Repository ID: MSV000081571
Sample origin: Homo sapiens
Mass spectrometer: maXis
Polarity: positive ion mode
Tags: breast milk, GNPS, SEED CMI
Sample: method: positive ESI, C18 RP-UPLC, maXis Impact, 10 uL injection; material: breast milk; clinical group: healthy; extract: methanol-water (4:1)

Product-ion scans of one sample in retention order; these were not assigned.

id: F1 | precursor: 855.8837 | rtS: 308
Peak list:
226.1182 / 100; 183.1479 / 79; 323.1728 / 33; 211.1429 / 29; 640.3785 / 26; 226.1530 / 25;
453.2481 / 22; 598.3030 / 21; 753.4476 / 20; 197.1291 / 19; 507.2253 / 19; 624.3749 / 18;
110.0716 / 18; 354.1814 / 17
$$$$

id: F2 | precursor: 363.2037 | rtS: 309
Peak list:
237.1005 / 100; 219.0902 / 21; 201.0802 / 12; 238.1053 / 10; 255.1138 / 9; 183.0704 / 7
$$$$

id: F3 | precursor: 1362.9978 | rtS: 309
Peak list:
226.1184 / 100; 436.2523 / 37; 410.2420 / 30; 211.1415 / 29; 198.1231 / 25; 367.2300 / 23;
183.1465 / 21; 453.2435 / 21; 624.3745 / 21; 323.1749 / 20; 327.1666 / 20; 511.2876 / 19;
566.3270 / 19; 1143.6583 / 19
$$$$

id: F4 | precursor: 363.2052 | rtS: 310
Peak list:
237.1010 / 100; 219.0895 / 21; 255.1117 / 13; 238.1058 / 7; 201.0789 / 7; 183.0687 / 7
$$$$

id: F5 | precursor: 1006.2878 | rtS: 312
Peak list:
226.1189 / 100; 183.1506 / 70; 211.1436 / 40; 198.1264 / 35; 436.2530 / 31; 309.1546 / 19;
323.1694 / 19; 226.1510 / 18; 286.1396 / 17; 227.1203 / 16; 354.1800 / 16; 367.2297 / 16;
453.2444 / 15; 217.1335 / 15
$$$$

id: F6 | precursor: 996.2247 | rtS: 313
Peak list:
226.1185 / 100; 183.1487 / 59; 211.1449 / 48; 268.1276 / 48; 624.3665 / 39; 436.2549 / 39;
323.1702 / 37; 381.2135 / 34; 511.2883 / 30; 286.1389 / 29; 354.1765 / 28; 327.1664 / 25;
507.2207 / 23; 399.2237 / 22
$$$$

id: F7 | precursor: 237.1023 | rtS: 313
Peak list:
237.1002 / 100; 219.0909 / 26; 183.0727 / 19; 201.0771 / 13; 201.1059 / 5; 98.9772 / 5;
220.0892 / 5; 175.0235 / 4; 113.0396 / 4; 149.0666 / 3; 178.1162 / 3; 179.1463 / 3;
202.9264 / 3; 211.0486 / 3
$$$$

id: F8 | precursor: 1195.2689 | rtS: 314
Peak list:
226.1190 / 100; 286.1395 / 69; 436.2547 / 53; 381.2137 / 49; 323.1726 / 48; 399.2228 / 45;
268.1295 / 44; 211.1450 / 44; 183.1499 / 40; 185.0903 / 32; 1143.6437 / 31; 511.2851 / 31;
371.2307 / 28; 327.1652 / 27
$$$$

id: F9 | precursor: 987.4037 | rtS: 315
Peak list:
226.1195 / 100; 183.1487 / 77; 211.1441 / 41; 436.2557 / 25; 323.1751 / 24; 280.1629 / 24;
110.0698 / 23; 226.1542 / 22; 640.3776 / 21; 243.1428 / 21; 511.2914 / 20; 453.2461 / 20;
598.3056 / 19; 697.3765 / 19
$$$$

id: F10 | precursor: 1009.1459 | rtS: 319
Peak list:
226.1199 / 100; 211.1436 / 79; 183.1493 / 69; 436.2503 / 45; 129.1028 / 37; 169.0972 / 30;
453.2430 / 28; 410.2383 / 26; 268.1653 / 26; 198.1219 / 25; 437.2150 / 24; 624.3647 / 24;
323.1723 / 23; 578.3000 / 23
$$$$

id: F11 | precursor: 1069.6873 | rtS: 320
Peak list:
226.1190 / 100; 183.1497 / 66; 211.1433 / 45; 624.3758 / 30; 436.2523 / 28; 323.1682 / 27;
198.1267 / 25; 470.2429 / 24; 169.1339 / 22; 410.2334 / 21; 697.3675 / 20; 453.2412 / 19;
480.3160 / 17; 729.4018 / 17
$$$$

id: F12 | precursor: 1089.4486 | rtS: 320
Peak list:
226.1194 / 100; 211.1444 / 46; 286.1383 / 37; 436.2560 / 34; 183.1496 / 34; 217.1318 / 33;
323.1694 / 31; 511.2892 / 22; 110.0711 / 22; 624.3778 / 22; 115.0851 / 21; 282.1788 / 18;
268.1324 / 18; 862.4728 / 18
$$$$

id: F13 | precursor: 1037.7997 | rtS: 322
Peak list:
226.1190 / 100; 183.1455 / 53; 437.2170 / 28; 268.1624 / 27; 624.3646 / 23; 480.3226 / 22;
197.1304 / 22; 261.1277 / 22; 339.1985 / 21; 511.2944 / 21; 282.1804 / 20; 598.3073 / 20;
217.1339 / 18; 323.1683 / 18
$$$$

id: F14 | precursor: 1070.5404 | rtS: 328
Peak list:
226.1183 / 100; 211.1429 / 45; 436.2589 / 27; 183.1469 / 24; 624.3625 / 23; 268.1655 / 17;
640.3723 / 17; 136.0763 / 17; 340.1649 / 16; 323.1684 / 16; 453.2421 / 15; 354.1807 / 14;
641.3821 / 14; 862.4718 / 14
$$$$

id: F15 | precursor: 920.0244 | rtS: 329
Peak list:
226.1184 / 100; 183.1495 / 88; 198.1239 / 53; 110.0715 / 24; 339.2003 / 22; 245.1330 / 20;
323.1706 / 20; 211.1480 / 20; 511.2856 / 18; 169.1318 / 18; 507.2214 / 18; 226.1575 / 17;
812.4332 / 16; 436.2245 / 15
$$$$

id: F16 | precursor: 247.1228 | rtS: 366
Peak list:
247.1212 / 100; 211.0990 / 43; 229.1089 / 43; 230.1142 / 14; 123.0130 / 12; 212.1066 / 10;
137.0331 / 9; 129.9879 / 9; 129.0216 / 8; 136.9250 / 8; 193.0918 / 8; 231.0761 / 8;
177.0461 / 8; 167.0062 / 8
$$$$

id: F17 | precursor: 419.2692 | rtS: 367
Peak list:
265.1324 / 100; 247.1217 / 53; 229.1112 / 15; 283.1428 / 12; 266.1346 / 11; 211.1014 / 10
$$$$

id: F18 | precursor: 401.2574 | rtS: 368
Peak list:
265.1328 / 100; 247.1214 / 62; 283.1432 / 18; 229.1100 / 17; 211.1009 / 8; 266.1365 / 8;
249.1536 / 8; 248.1239 / 5
$$$$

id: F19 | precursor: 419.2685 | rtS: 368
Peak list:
265.1327 / 100; 247.1210 / 68; 229.1122 / 16; 266.1373 / 12; 211.1004 / 12; 283.1436 / 10;
248.1266 / 6
$$$$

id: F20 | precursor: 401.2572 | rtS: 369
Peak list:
265.1318 / 100; 247.1218 / 39; 283.1444 / 15; 211.1004 / 15; 266.1341 / 12; 229.1144 / 10;
249.1509 / 10; 212.1041 / 7; 248.1225 / 5; 230.1113 / 5; 310.1890 / 4
$$$$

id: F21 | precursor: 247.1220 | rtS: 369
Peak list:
247.1221 / 100; 211.1013 / 32; 229.1112 / 20; 163.0353 / 16; 148.0993 / 11; 137.0259 / 11;
212.0987 / 11; 123.1197 / 10; 148.0164 / 10; 179.0781 / 10; 111.0132 / 9; 117.0574 / 9;
159.0590 / 9
$$$$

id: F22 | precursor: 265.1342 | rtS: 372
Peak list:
265.1323 / 100; 247.1183 / 38; 229.1104 / 29; 211.0984 / 21; 248.1208 / 5; 213.9511 / 5;
84.9604 / 4; 215.0908 / 3; 230.1127 / 3; 206.9332 / 3; 257.3116 / 3; 214.9393 / 3;
245.1094 / 3; 227.0967 / 3
$$$$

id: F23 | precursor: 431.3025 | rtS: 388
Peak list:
223.0498 / 100; 275.1537 / 93; 349.1896 / 91; 331.1759 / 69; 149.0109 / 58; 167.0244 / 48;
203.1142 / 39; 131.0007 / 38; 257.1429 / 37; 293.1652 / 28; 294.1947 / 26; 276.1583 / 22;
112.0286 / 18; 239.1300 / 17
$$$$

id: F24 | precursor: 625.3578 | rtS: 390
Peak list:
622.0281 / 100; 623.0276 / 26; 275.1539 / 20; 540.0097 / 11; 331.1766 / 6; 293.1614 / 6;
558.0189 / 4; 477.9837 / 4; 257.1449 / 4
$$$$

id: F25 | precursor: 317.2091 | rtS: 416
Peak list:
275.1530 / 100; 293.1658 / 39; 257.1428 / 21; 276.1526 / 13; 239.1319 / 13; 311.1772 / 8;
240.1377 / 6; 294.1676 / 4; 277.1581 / 4
$$$$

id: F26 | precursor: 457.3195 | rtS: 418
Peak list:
275.1528 / 100; 293.1638 / 41; 257.1426 / 20; 276.1565 / 12; 239.1327 / 8; 294.1662 / 6;
277.1870 / 5
$$$$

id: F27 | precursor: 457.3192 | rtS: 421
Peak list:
275.1530 / 100; 293.1638 / 37; 257.1422 / 26; 239.1307 / 14; 276.1572 / 11; 311.1711 / 6;
294.1664 / 4
$$$$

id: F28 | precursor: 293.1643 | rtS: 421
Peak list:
275.1523 / 100; 293.1617 / 43; 239.1322 / 18; 257.1472 / 17; 276.1572 / 12; 240.1306 / 5;
275.1121 / 5; 277.1619 / 5; 258.1436 / 5
$$$$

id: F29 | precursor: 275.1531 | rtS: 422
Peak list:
275.1533 / 100; 257.1447 / 31; 239.1322 / 19; 258.1440 / 5; 165.0403 / 4; 259.1351 / 4;
260.1202 / 3; 133.0186 / 3; 111.0135 / 3; 112.9940 / 3; 240.1350 / 3; 128.9859 / 3;
177.0593 / 3; 149.1369 / 3
$$$$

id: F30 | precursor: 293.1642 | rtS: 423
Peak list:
275.1525 / 100; 293.1644 / 41; 257.1426 / 38; 276.1542 / 23; 239.1302 / 14; 258.1464 / 8
$$$$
